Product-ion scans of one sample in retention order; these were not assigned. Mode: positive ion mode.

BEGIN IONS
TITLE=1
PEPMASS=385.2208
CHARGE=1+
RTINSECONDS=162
70.0655 7
72.0811 3
81.0702 7
84.0810 6
86.0966 9
89.0598 7
93.0700 5
95.0492 4
95.0856 5
105.0701 5
107.0857 9
109.0649 4
109.1013 4
110.0715 10
116.0708 4
119.0857 4
121.1013 5
125.0963 3
126.0222 3
131.0857 4
133.1013 8
135.1170 3
137.0600 4
144.0811 3
147.1169 3
156.0769 3
175.1119 4
181.0862 3
192.1019 5
195.0768 3
205.1225 4
217.0864 5
260.0598 3
315.1959 5
338.2443 4
385.2203 100
END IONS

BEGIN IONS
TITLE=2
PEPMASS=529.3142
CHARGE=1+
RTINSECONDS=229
69.0703 7
70.0656 8
75.0266 7
81.0702 12
85.0286 12
86.0966 11
91.8928 5
93.0700 6
95.0491 5
95.0857 15
100.0758 8
107.0857 8
109.0650 5
109.1013 10
116.0708 8
119.0858 6
120.0808 13
121.1014 8
123.1166 7
124.0431 6
125.0963 7
126.0223 6
127.0754 5
133.1012 6
135.1169 6
137.1329 6
149.0962 6
149.1324 6
162.0919 8
177.0910 5
275.1758 13
303.1702 11
335.2370 6
343.1885 15
344.1920 8
529.3143 100
END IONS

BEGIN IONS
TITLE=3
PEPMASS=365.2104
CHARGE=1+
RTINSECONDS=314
57.0705 58
58.0281 37
79.0546 47
81.0702 96
90.9767 100
91.8928 48
105.0704 56
109.1014 68
113.0964 49
143.0981 48
150.0835 47
180.1018 50
331.2925 51
349.3216 60
365.2093 72
END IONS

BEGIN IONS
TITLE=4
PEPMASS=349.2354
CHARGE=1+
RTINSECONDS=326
209.1151 4
349.2354 100
END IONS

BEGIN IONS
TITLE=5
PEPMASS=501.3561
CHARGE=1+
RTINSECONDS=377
69.0703 6
71.9077 5
81.0701 9
90.9766 6
93.0697 5
95.0855 11
100.9731 5
107.0856 9
133.8825 5
296.2288 6
319.2023 7
378.6629 7
496.7825 6
501.3550 100
END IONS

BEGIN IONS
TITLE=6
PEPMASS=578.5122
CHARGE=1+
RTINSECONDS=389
55.0549 6
57.0704 10
59.0357 6
67.0546 7
80.8939 6
81.0702 9
83.0857 8
89.9908 7
95.0857 13
95.9505 6
104.1070 12
119.0855 10
121.1013 19
186.2196 7
221.9664 8
370.4341 9
375.2637 8
578.5122 100
END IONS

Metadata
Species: Mus musculus
MS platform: Q Exactive
Study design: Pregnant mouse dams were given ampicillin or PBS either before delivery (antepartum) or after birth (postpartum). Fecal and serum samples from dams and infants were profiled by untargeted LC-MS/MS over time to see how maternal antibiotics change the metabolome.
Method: C18 positive mode DDA Q Exactive
Material: feces
Study: Maternal Infant Mouse Antibiotics
MassIVE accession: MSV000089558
